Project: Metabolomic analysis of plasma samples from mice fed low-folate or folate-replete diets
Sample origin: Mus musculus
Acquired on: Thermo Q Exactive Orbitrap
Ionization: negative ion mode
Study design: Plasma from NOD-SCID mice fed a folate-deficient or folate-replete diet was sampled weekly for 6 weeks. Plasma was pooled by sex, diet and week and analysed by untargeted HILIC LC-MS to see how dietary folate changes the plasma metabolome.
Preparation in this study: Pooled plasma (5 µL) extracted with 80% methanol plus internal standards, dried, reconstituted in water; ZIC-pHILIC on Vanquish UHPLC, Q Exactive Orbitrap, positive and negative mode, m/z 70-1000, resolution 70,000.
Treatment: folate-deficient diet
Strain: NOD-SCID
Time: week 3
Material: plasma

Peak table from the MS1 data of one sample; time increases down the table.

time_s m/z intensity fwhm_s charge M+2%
628 162.961 1.4e5 30 - -
628 168.991 1.2e5 11 - -
628 298.914 1.0e5 33 - -
628 122.968 9.7e4 39 - -
628 358.881 9.5e4 23 1 -
628 258.039 7.8e4 11 - -
628 280.904 7.0e4 33 - -
628 206.047 6.8e4 37 - -
628 320.896 5.3e4 30 - -
628 74.994 5.0e4 77 - -
628 380.863 4.6e4 23 - -
628 140.966 4.4e4 31 - -
630 134.973 9.2e4 29 - -
630 156.955 6.4e4 26 - -
630 259.921 4.9e4 44 - -
630 134.961 4.9e4 34 - -
630 396.866 4.5e4 29 - -
630 222.916 4.4e4 27 - -
631 390.982 3.4e5 17 - -
631 284.975 1.1e5 14 - -
631 520.940 9.3e4 11 - -
631 468.960 7.7e4 25 - -
631 140.978 5.3e4 37 - -
632 85.030 2.7e5 25 - -
632 442.963 2.5e5 14 1 12
632 99.009 2.5e5 24 - -
632 389.986 7.5e4 19 - -
632 188.987 6.0e4 17 - -
632 130.999 5.3e4 13 - -
632 313.005 4.7e4 23 - -
633 209.031 4.6e5 17 1 -
633 111.009 3.5e5 21 1 -
633 83.014 8.6e4 21 - -
633 294.994 7.6e4 23 - -
633 364.986 6.8e4 19 - -
633 460.974 6.3e4 12 - -
633 408.993 5.8e4 14 - -
634 253.051 1.7e5 11 - -
634 231.052 9.2e4 11 - -
634 152.981 8.1e4 14 - -
634 391.983 5.3e4 19 - -
634 282.108 4.3e4 12 - -
635 307.152 1.4e5 14 1 -
635 300.992 1.0e5 13 - -
635 255.060 7.0e4 11 - -
637 233.078 4.6e5 11 1 -
637 269.013 2.7e5 13 - -
637 260.126 2.1e5 11 1 -
637 276.973 5.3e4 13 - -
637 172.026 4.6e4 26 - -
637 265.006 4.3e4 12 - -
637 366.964 4.3e4 10 - -
638 120.013 2.7e5 12 - -
638 309.006 4.9e4 12 - -
638 197.958 4.8e4 47 - -
638 155.992 3.9e4 12 - -
639 123.902 4.5e5 14 - -
639 243.024 2.3e5 13 - -
639 396.958 1.7e5 12 1 -
639 124.020 1.6e5 13 - -
639 249.027 1.3e5 14 - -
639 151.985 9.8e4 11 - -
639 474.935 5.7e4 12 1 -
639 420.968 5.1e4 11 - -
639 217.990 4.9e4 9 - -
639 342.991 4.7e4 13 - -
639 145.006 4.7e4 12 - -
639 318.980 4.4e4 9 - -
639 101.028 4.3e4 7 - -
639 501.024 3.9e4 9 - -
640 140.012 3.9e5 9 - -
640 150.031 2.4e5 11 - -
640 206.989 1.6e5 8 - -
640 203.835 1.2e5 141 - -
640 105.038 9.9e4 11 - -
640 145.019 8.7e4 13 - -
640 246.028 8.0e4 12 - -
640 407.021 7.1e4 8 - -
640 182.971 5.0e4 9 - -
640 429.003 5.0e4 8 - -
640 144.969 4.8e4 12 - -
640 415.035 4.2e4 6 - -
640 356.983 3.9e4 5 - -
641 166.997 3.9e5 9 - -
641 332.993 1.5e5 7 - -
641 313.018 1.5e5 7 - -
641 343.981 1.1e5 9 - -
641 326.966 9.9e4 11 - -
641 410.970 7.6e4 7 - -
641 308.016 4.8e4 8 - -
641 266.999 4.6e4 9 - -
641 335.000 4.4e4 6 - -
641 293.136 4.1e4 12 - -
643 344.977 4.1e5 11 1 7
643 296.123 1.1e5 7 - -
643 242.913 6.3e4 9 - -
643 244.911 4.1e4 11 - -
643 421.958 3.9e4 8 - -
644 422.954 1.5e5 11 1 19
645 260.089 2.0e5 9 1 -
